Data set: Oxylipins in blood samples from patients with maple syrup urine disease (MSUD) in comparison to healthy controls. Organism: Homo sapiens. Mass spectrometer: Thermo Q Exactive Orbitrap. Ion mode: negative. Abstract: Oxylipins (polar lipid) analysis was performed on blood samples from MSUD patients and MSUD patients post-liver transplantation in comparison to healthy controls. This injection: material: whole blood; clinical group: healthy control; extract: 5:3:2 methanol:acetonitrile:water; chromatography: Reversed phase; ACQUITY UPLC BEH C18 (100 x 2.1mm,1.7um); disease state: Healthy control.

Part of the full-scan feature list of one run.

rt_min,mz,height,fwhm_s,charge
0.74,168.017,5.5e5,8,-
0.74,183.015,4.8e5,7,-
0.74,180.859,4.6e5,5,-
0.74,160.841,4.3e5,4,-
0.74,170.832,3.2e5,6,-
0.74,174.860,2.9e5,4,-
0.74,178.858,2.9e5,4,-
0.74,167.027,2.3e5,4,-
0.74,228.860,2.3e5,9,-
0.74,167.013,2.3e5,6,-
0.74,258.038,1.9e5,5,-
0.74,193.013,1.8e5,5,-
0.74,182.861,1.7e5,4,-
0.74,172.829,1.6e5,4,-
0.74,213.016,1.6e5,5,-
0.74,230.857,1.5e5,6,-
0.74,125.017,1.5e5,2,-
0.75,165.039,7.8e5,9,-
0.75,137.891,5.1e5,4,-
0.75,197.022,2.7e5,6,-
0.75,212.849,2.6e5,4,-
0.75,177.859,2.6e5,5,-
0.75,527.103,2.1e5,3,-
0.75,176.858,1.9e5,4,-
0.75,403.951,1.8e5,5,-
0.75,143.010,1.7e5,5,-
0.75,162.066,1.5e5,3,-
0.75,493.857,1.5e5,4,-
0.75,167.014,1.4e5,4,-
0.75,209.849,1.3e5,5,-
0.75,151.889,2.1e5,3,-
0.75,119.898,1.8e5,4,-
0.75,138.889,1.6e5,4,-
0.75,159.076,1.5e5,5,-
0.75,206.850,1.5e5,4,-
0.75,197.054,1.5e5,5,-
0.75,476.036,1.4e5,2,-
0.75,199.001,1.4e5,5,-
0.75,210.848,1.3e5,5,-
0.75,242.923,1.2e5,4,-
